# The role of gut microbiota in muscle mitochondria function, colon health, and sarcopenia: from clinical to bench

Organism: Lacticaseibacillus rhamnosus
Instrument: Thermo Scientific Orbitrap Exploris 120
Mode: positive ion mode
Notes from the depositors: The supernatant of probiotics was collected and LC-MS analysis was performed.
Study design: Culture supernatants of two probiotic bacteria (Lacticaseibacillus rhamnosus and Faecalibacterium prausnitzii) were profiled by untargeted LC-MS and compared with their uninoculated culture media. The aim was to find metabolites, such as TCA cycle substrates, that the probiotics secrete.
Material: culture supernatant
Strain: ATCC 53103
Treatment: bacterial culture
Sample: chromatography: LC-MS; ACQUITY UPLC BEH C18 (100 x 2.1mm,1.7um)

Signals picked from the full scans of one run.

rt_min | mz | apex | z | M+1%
2.75 | 236.2 | 1.3e7 | 1 | 9
2.78 | 257.1 | 1.4e7 | 1 | 11
2.78 | 246.2 | 9.3e6 | - | -
2.79 | 132.1 | 2.5e8 | 1 | 7
2.79 | 86.1 | 1.1e8 | 1 | 5
2.79 | 247.2 | 2.1e7 | 1 | 11
2.79 | 229.2 | 8.6e6 | 1 | 11
2.81 | 530.3 | 8.8e6 | 1 | 30
2.82 | 270.2 | 8.8e6 | - | -
2.85 | 652.4 | 1.9e7 | 1 | 35
2.85 | 674.4 | 1.5e7 | 1 | 35
2.88 | 241.2 | 1.8e7 | - | -
2.90 | 304.2 | 8.1e6 | - | -
2.92 | 242.2 | 3.0e7 | 1 | 13
2.94 | 215.1 | 5.6e7 | 1 | 11
2.94 | 212.1 | 4.4e7 | 1 | 10
2.95 | 203.1 | 8.4e6 | - | -
2.96 | 395.2 | 1.0e7 | 1 | 18
2.97 | 256.2 | 2.4e7 | 1 | 11
3.00 | 237.1 | 1.2e7 | 1 | 12
3.01 | 366.2 | 1.7e7 | 1 | 18
3.01 | 276.2 | 1.3e7 | - | -
3.01 | 175.1 | 1.1e7 | 1 | 8
3.02 | 118.1 | 1.6e8 | 1 | 5
3.02 | 72.1 | 7.2e7 | 1 | 5
3.02 | 254.2 | 4.5e7 | - | -
3.02 | 300.1 | 4.0e7 | 1 | 13
3.03 | 328.1 | 2.8e7 | 1 | 17
3.03 | 269.2 | 2.5e7 | 1 | 14
3.03 | 165.1 | 2.2e7 | - | -
3.03 | 310.1 | 9.6e6 | 1 | 16
3.03 | 351.2 | 9.2e6 | 1 | 12
3.04 | 254.2 | 2.2e8 | 1 | 11
3.10 | 332.9 | 7.6e7 | 1 | 7
3.10 | 234.9 | 5.9e7 | 1 | 4
3.10 | 528.8 | 2.6e7 | 1 | 12
3.10 | 626.8 | 2.4e7 | 1 | 13
3.10 | 430.9 | 1.7e7 | 1 | 9
3.10 | 530.8 | 1.2e7 | 1 | 10
3.11 | 628.8 | 1.2e7 | 1 | 14
3.12 | 136.9 | 6.1e7 | 1 | 2
3.12 | 234.9 | 5.0e7 | 1 | 5
3.12 | 192.0 | 3.7e7 | 1 | 5
3.12 | 116.1 | 2.0e7 | 1 | 5
3.12 | 387.9 | 1.2e7 | 1 | 11
3.12 | 681.9 | 9.8e6 | 1 | 13
3.12 | 583.9 | 8.5e6 | 1 | 17
3.13 | 176.9 | 1.4e7 | - | -
3.17 | 158.1 | 1.3e7 | 1 | 7
3.22 | 254.2 | 1.5e7 | 1 | 11
3.28 | 226.2 | 2.0e7 | - | -
3.30 | 217.1 | 2.4e7 | 1 | 10
3.30 | 85.1 | 1.7e7 | - | -
3.30 | 227.2 | 9.6e6 | - | -
3.33 | 594.3 | 1.0e7 | 1 | 31
3.34 | 187.1 | 4.2e7 | 1 | 13
3.34 | 294.2 | 1.3e7 | 1 | 14
3.35 | 288.2 | 2.1e7 | 1 | 13
3.35 | 280.1 | 1.5e7 | 1 | 11
3.35 | 283.1 | 9.4e6 | 1 | 13
3.39 | 230.2 | 1.7e7 | 1 | 10
3.41 | 225.0 | 9.2e6 | - | -
3.42 | 298.0 | 6.2e7 | 1 | 7
3.42 | 134.0 | 4.3e7 | 1 | 5
3.42 | 327.1 | 1.3e7 | - | -
3.42 | 216.0 | 9.3e6 | - | -
3.42 | 90.1 | 8.1e6 | - | -
3.43 | 462.0 | 2.3e7 | 1 | 14
3.43 | 544.0 | 2.3e7 | 1 | 16
3.43 | 626.0 | 1.6e7 | 1 | 17
3.43 | 380.0 | 1.5e7 | 1 | 11
3.43 | 708.0 | 1.3e7 | 1 | 14
3.43 | 568.0 | 1.1e7 | 1 | 12
3.43 | 650.0 | 1.0e7 | 1 | 16
3.44 | 269.0 | 2.9e8 | 1 | 6
3.44 | 105.0 | 1.1e8 | 1 | 2
3.44 | 433.0 | 9.1e7 | 1 | 10
3.44 | 187.0 | 9.0e7 | 1 | 4
3.44 | 351.0 | 7.0e7 | 1 | 10
3.44 | 515.0 | 6.8e7 | 1 | 14
3.44 | 597.0 | 4.7e7 | 1 | 18
3.44 | 679.0 | 3.0e7 | 1 | 21
3.44 | 761.0 | 1.8e7 | 1 | 24
3.44 | 843.0 | 1.2e7 | 1 | 33
3.45 | 293.0 | 2.7e7 | - | -
3.45 | 539.0 | 2.5e7 | 1 | 14
3.45 | 621.0 | 2.0e7 | 1 | 13
3.45 | 457.0 | 1.9e7 | 1 | 12
3.45 | 227.0 | 1.8e7 | 1 | 5
3.45 | 375.0 | 1.8e7 | 1 | 9
3.45 | 703.0 | 1.7e7 | 1 | 16
3.45 | 785.0 | 1.1e7 | 1 | 27
3.45 | 867.0 | 8.3e6 | 1 | 27
3.47 | 328.0 | 1.4e7 | 1 | 8
3.48 | 164.0 | 3.0e7 | 1 | 4
3.48 | 129.0 | 1.4e7 | - | -
3.51 | 162.1 | 1.2e8 | 1 | 7
3.51 | 184.1 | 3.3e7 | 1 | 7
3.52 | 228.1 | 1.7e7 | 1 | 9
3.53 | 146.1 | 3.2e7 | 1 | 9
3.55 | 274.2 | 1.3e7 | 1 | 11
3.57 | 129.1 | 1.1e7 | - | -
3.59 | 166.1 | 7.8e7 | 1 | 7
3.59 | 188.0 | 4.7e7 | 1 | 5
3.59 | 566.3 | 1.2e7 | 1 | 24
3.60 | 244.1 | 1.0e7 | 1 | 10
3.62 | 213.1 | 2.2e7 | - | -
3.64 | 217.1 | 3.4e7 | 1 | 13
3.65 | 162.1 | 2.1e7 | 1 | 7
3.68 | 104.1 | 2.9e7 | - | -
3.68 | 200.1 | 1.6e7 | 1 | 9
3.68 | 156.1 | 1.0e7 | - | -
3.68 | 87.0 | 9.2e6 | - | -
3.69 | 203.1 | 3.5e7 | - | -
3.69 | 106.0 | 2.0e7 | 1 | 3
3.70 | 270.2 | 4.5e7 | 1 | 12
3.70 | 567.2 | 9.0e6 | 1 | 25
3.71 | 156.1 | 4.3e7 | 1 | 6
3.72 | 246.2 | 3.8e7 | 1 | 11
3.74 | 428.3 | 1.3e7 | 1 | 19
3.77 | 258.1 | 9.5e6 | - | -
3.78 | 624.2 | 8.9e6 | 1 | 25
3.79 | 160.1 | 1.8e7 | 1 | 9
3.80 | 258.1 | 5.2e8 | 1 | 9
3.80 | 280.1 | 3.9e7 | 1 | 8
3.80 | 515.2 | 1.6e7 | 1 | 16
3.83 | 214.1 | 1.8e7 | - | -
3.84 | 746.4 | 1.2e7 | 1 | 40
3.84 | 216.1 | 8.7e6 | 1 | 5
3.86 | 148.1 | 1.8e8 | 1 | 6
3.86 | 229.1 | 4.3e7 | 1 | 12
3.86 | 130.0 | 3.0e7 | 1 | 5
3.86 | 84.0 | 1.1e7 | 1 | 5
3.86 | 234.1 | 9.4e6 | 1 | 11
3.86 | 102.1 | 8.2e6 | - | -
3.88 | 485.3 | 9.2e6 | 1 | 28
3.89 | 763.3 | 8.8e6 | 1 | 47
3.91 | 134.0 | 2.7e7 | 1 | 4
3.91 | 422.2 | 1.1e7 | 1 | 20
3.92 | 525.3 | 9.4e6 | 1 | 27
3.96 | 303.1 | 8.3e6 | 1 | 14
4.00 | 266.1 | 1.6e7 | 1 | 10
4.01 | 618.3 | 1.5e7 | 1 | 34
4.01 | 271.1 | 1.1e7 | - | -
4.01 | 245.1 | 1.0e7 | - | -
4.02 | 199.1 | 3.2e7 | 1 | 10
4.03 | 389.2 | 8.2e6 | 1 | 16
4.04 | 246.2 | 1.2e7 | 1 | 8
4.08 | 419.2 | 1.1e7 | 1 | 11
4.10 | 229.1 | 1.6e7 | - | -
4.17 | 644.3 | 9.5e6 | 1 | 29
4.18 | 400.2 | 1.8e7 | 1 | 20
4.18 | 587.3 | 1.2e7 | 1 | 26
4.19 | 581.8 | 8.6e6 | 1 | 22
4.21 | 218.1 | 1.6e7 | 1 | 11
4.24 | 641.3 | 2.2e7 | 1 | 31
4.26 | 476.2 | 1.1e7 | 1 | 19
4.26 | 625.3 | 8.8e6 | 1 | 32
4.26 | 644.3 | 8.7e6 | 1 | 33
4.28 | 526.3 | 1.0e7 | 1 | 25
4.30 | 372.2 | 2.4e7 | 1 | 17
4.30 | 446.7 | 8.4e6 | 1 | 12
4.32 | 751.4 | 1.3e7 | 1 | 36
4.34 | 597.3 | 1.4e7 | 1 | 31
4.34 | 432.2 | 1.2e7 | 1 | 15
4.34 | 781.9 | 8.8e6 | 1 | 33
4.36 | 299.2 | 1.0e7 | - | -
4.37 | 294.2 | 9.0e6 | - | -
4.37 | 215.0 | 8.6e6 | - | -
4.39 | 577.8 | 2.3e7 | 1 | 24
4.39 | 578.3 | 1.4e7 | 1 | 13
4.42 | 341.7 | 1.7e7 | 1 | 6
4.44 | 337.2 | 1.7e7 | 1 | 13
4.46 | 631.3 | 1.4e7 | 1 | 23
4.46 | 639.3 | 1.0e7 | 1 | 24
4.46 | 631.8 | 9.1e6 | - | -
4.50 | 553.3 | 5.2e7 | 1 | 19
4.50 | 553.8 | 3.1e7 | - | -
4.51 | 390.2 | 1.1e7 | - | -
4.52 | 549.8 | 1.1e7 | 1 | 27
4.53 | 391.2 | 1.4e7 | - | -
4.57 | 409.0 | 3.7e7 | 1 | 14
4.58 | 532.8 | 1.7e7 | 1 | 18
4.58 | 533.3 | 1.0e7 | - | -
4.60 | 426.7 | 1.3e7 | 1 | 11
4.61 | 418.7 | 1.5e7 | 1 | 12
4.68 | 589.8 | 1.2e7 | 1 | 22
4.74 | 309.2 | 4.0e7 | 1 | 12
4.77 | 666.8 | 2.4e7 | 1 | 30
4.77 | 175.1 | 1.8e7 | - | -
4.77 | 667.3 | 1.7e7 | 1 | 13
4.79 | 319.1 | 1.9e7 | 1 | 14
4.81 | 175.1 | 4.5e8 | 1 | 6
4.86 | 147.1 | 3.7e7 | - | -
4.88 | 147.1 | 9.9e7 | 1 | 6
4.88 | 130.1 | 2.0e7 | 1 | 6
4.92 | 189.2 | 2.6e7 | 1 | 9
5.03 | 373.2 | 8.6e6 | 1 | 18
5.08 | 357.2 | 8.8e6 | 1 | 18
5.11 | 398.2 | 8.2e6 | 1 | 9
